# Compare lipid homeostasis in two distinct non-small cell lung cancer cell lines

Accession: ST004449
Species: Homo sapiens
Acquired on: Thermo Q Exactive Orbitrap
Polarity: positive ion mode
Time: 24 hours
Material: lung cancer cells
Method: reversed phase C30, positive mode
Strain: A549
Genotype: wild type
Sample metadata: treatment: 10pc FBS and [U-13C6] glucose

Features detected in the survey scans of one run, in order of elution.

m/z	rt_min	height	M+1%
910.5418	16.71	3.0e5	47
698.5442	16.71	2.6e5	-
888.5581	16.71	2.0e5	-
695.5319	16.72	5.6e5	56
625.5194	16.72	2.8e5	-
699.5483	16.72	2.6e5	-
238.0861	16.72	1.8e5	-
802.5359	16.75	2.5e5	-
818.5691	16.75	1.8e5	-
651.6399	16.76	9.6e5	49
329.1591	16.76	2.6e5	-
791.5903	16.78	7.9e5	81
790.5869	16.78	7.0e5	-
795.6036	16.78	5.7e5	44
788.5791	16.78	5.1e5	-
789.5830	16.79	7.0e5	-
722.5516	16.81	7.1e5	34
738.6579	16.81	2.4e5	53
729.5770	16.82	4.2e5	-
638.4337	16.82	2.2e5	-
1408.1767	16.82	2.1e5	54
526.5304	16.82	1.9e5	-
513.5367	16.83	5.2e5	36
531.5473	16.83	3.8e5	42
692.5941	16.85	4.2e5	-
897.6546	16.85	2.2e5	-
493.4727	16.85	2.2e5	-
389.0646	16.86	3.0e5	-
674.5861	16.86	2.3e5	-
768.5534	16.89	8.0e5	-
610.5765	16.89	5.0e5	44
667.5373	16.89	2.7e5	-
965.9127	16.89	1.9e5	-
668.5414	16.89	1.9e5	-
1215.7476	16.91	6.2e5	76
771.5635	16.91	4.7e5	47
231.0933	16.91	3.4e5	-
664.5288	16.91	3.4e5	-
481.4725	16.91	3.3e5	-
1208.8344	16.91	2.7e5	-
1200.7785	16.91	2.4e5	-
724.5572	16.91	2.2e5	-
1221.8303	16.91	2.1e5	-
729.6489	16.92	8.0e5	-
741.5177	16.94	4.6e5	53
769.5555	16.94	3.6e5	-
641.5920	16.94	2.4e5	-
740.5198	16.95	3.3e5	-
384.2742	16.95	1.9e5	33
738.5067	16.96	6.3e5	41
998.2893	16.96	5.9e5	92
834.5910	16.96	2.8e5	-
691.5464	16.96	1.9e5	-
859.5970	16.96	1.8e5	-
719.5413	16.98	1.2e6	40
794.5693	16.98	8.2e5	43
797.5795	16.98	7.1e5	45
837.6015	16.98	3.1e5	-
882.6001	16.98	2.3e5	-
371.2043	16.98	2.1e5	-
450.2845	16.98	2.0e5	-
371.0541	16.99	4.9e5	-
1026.3215	16.99	4.4e5	73
1029.3192	17.01	3.1e5	-
764.5229	17.02	1.2e6	53
767.5335	17.02	1.0e6	38
1044.9265	17.02	6.1e5	79
709.6137	17.04	4.6e5	-
696.4949	17.05	5.8e5	53
714.6872	17.05	3.7e5	-
728.5725	17.05	3.7e5	-
800.7228	17.05	2.7e5	-
1005.8559	17.05	2.1e5	-
979.9010	17.06	3.2e5	-
753.5834	17.06	2.0e5	-
860.6871	17.06	1.9e5	-
683.6841	17.06	1.8e5	-
764.5814	17.08	4.1e5	-
762.5757	17.08	4.0e5	-
739.7469	17.08	3.1e5	-
691.5742	17.08	2.9e5	-
649.6555	17.08	2.0e5	-
769.5972	17.09	6.2e5	50
775.7429	17.09	5.0e5	43
768.5916	17.09	4.4e5	-
724.7292	17.09	3.8e5	62
711.6394	17.09	2.5e5	-
708.5115	17.11	8.9e5	52
766.5876	17.11	5.1e5	-
259.1538	17.11	3.4e5	-
369.3473	17.11	3.1e5	-
400.3208	17.11	2.7e5	-
404.2357	17.11	1.9e5	-
738.5638	17.12	7.2e5	-
742.5772	17.12	7.2e5	-
767.5910	17.12	5.2e5	-
765.5846	17.12	5.1e5	-
392.2639	17.12	2.9e5	-
831.5615	17.12	2.8e5	-
699.6387	17.12	2.2e5	-
773.5806	17.13	6.8e5	-
502.2924	17.13	6.3e5	-
690.5423	17.13	3.7e5	-
793.5471	17.13	2.5e5	-
933.7734	17.13	2.4e5	-
755.5919	17.13	2.1e5	-
741.5307	17.15	6.5e5	60
505.3029	17.15	5.4e5	-
752.5197	17.15	3.8e5	-
735.5918	17.15	3.7e5	-
812.5885	17.16	1.0e6	-
770.5704	17.16	6.3e5	-
645.6273	17.16	4.9e5	-
722.5129	17.16	4.1e5	-
590.5971	17.16	3.5e5	-
609.5924	17.16	3.5e5	-
773.7252	17.18	1.1e6	-
401.3524	17.18	5.7e5	-
774.5829	17.18	3.7e5	-
781.6911	17.18	3.6e5	-
1371.2456	17.19	9.6e5	-
1406.1435	17.19	8.2e5	85
760.7225	17.19	8.2e5	-
733.5828	17.19	6.1e5	-
757.6991	17.19	2.7e5	-
837.6006	17.20	1.2e6	41
814.5951	17.20	1.2e6	-
799.7385	17.20	6.6e5	-
403.3682	17.20	4.5e5	-
300.8899	17.22	2.0e5	-
1370.2432	17.23	1.1e6	-
724.7287	17.23	9.2e5	-
1372.2485	17.23	8.4e5	42
860.6874	17.23	6.0e5	-
858.6024	17.23	5.8e5	-
669.6669	17.23	4.4e5	-
1350.2730	17.23	3.6e5	109
814.7759	17.23	3.4e5	-
283.2625	17.23	2.7e5	-
297.2422	17.23	2.6e5	-
246.9814	17.23	2.1e5	-
734.6936	17.24	1.2e6	-
775.7408	17.24	7.2e5	-
387.3447	17.24	4.5e5	-
718.5410	17.27	4.3e5	-
733.6276	17.29	1.0e6	-
738.7455	17.29	9.9e5	-
764.5599	17.29	7.4e5	-
772.6907	17.29	4.7e5	-
728.5198	17.29	4.0e5	-
639.6320	17.29	3.9e5	-
859.6839	17.30	7.9e5	-
881.6589	17.30	6.1e5	-
725.7316	17.30	5.1e5	-
776.5631	17.33	6.5e5	-
738.6462	17.33	6.3e5	-
670.6232	17.33	5.5e5	-
765.5645	17.34	4.5e5	-
773.5497	17.35	7.2e5	-
777.5655	17.37	1.0e6	49
775.5591	17.37	1.0e6	-
1467.1103	17.37	6.4e5	-
609.5926	17.37	6.0e5	59
781.5803	17.37	4.9e5	-
772.5473	17.37	3.7e5	-
1469.1155	17.37	3.5e5	-
1478.1461	17.38	5.1e5	101
711.6386	17.40	7.5e5	-
1475.1372	17.40	5.5e5	93
792.5437	17.40	5.3e5	-
1485.1711	17.40	4.6e5	65
773.5207	17.40	2.2e5	-
758.6394	17.41	1.0e6	-
1471.1217	17.41	3.5e5	-
1498.1393	17.41	3.4e5	-
283.2631	17.42	2.3e5	-
1532.1791	17.42	2.3e5	95
225.1957	17.42	2.0e5	-
1525.1505	17.44	5.2e5	74
756.6980	17.45	8.0e5	44
804.5517	17.45	7.8e5	40
1517.1261	17.45	6.6e5	69
1540.1277	17.45	4.5e5	-
1542.1327	17.45	4.0e5	134
929.5923	17.45	2.6e5	-
269.2109	17.45	2.0e5	-
760.6489	17.47	6.1e5	-
1514.1132	17.47	4.9e5	78
1496.1336	17.47	4.8e5	-
684.5408	17.47	4.0e5	-
712.6426	17.47	3.5e5	-
1567.1428	17.47	3.1e5	-
1555.1782	17.47	2.8e5	99
404.2351	17.47	1.9e5	-
1544.1426	17.48	6.0e5	76
1550.1667	17.48	4.5e5	91
1524.1512	17.48	4.3e5	-
1521.1425	17.48	3.7e5	118
1569.1509	17.48	3.3e5	78
729.5372	17.48	3.1e5	-
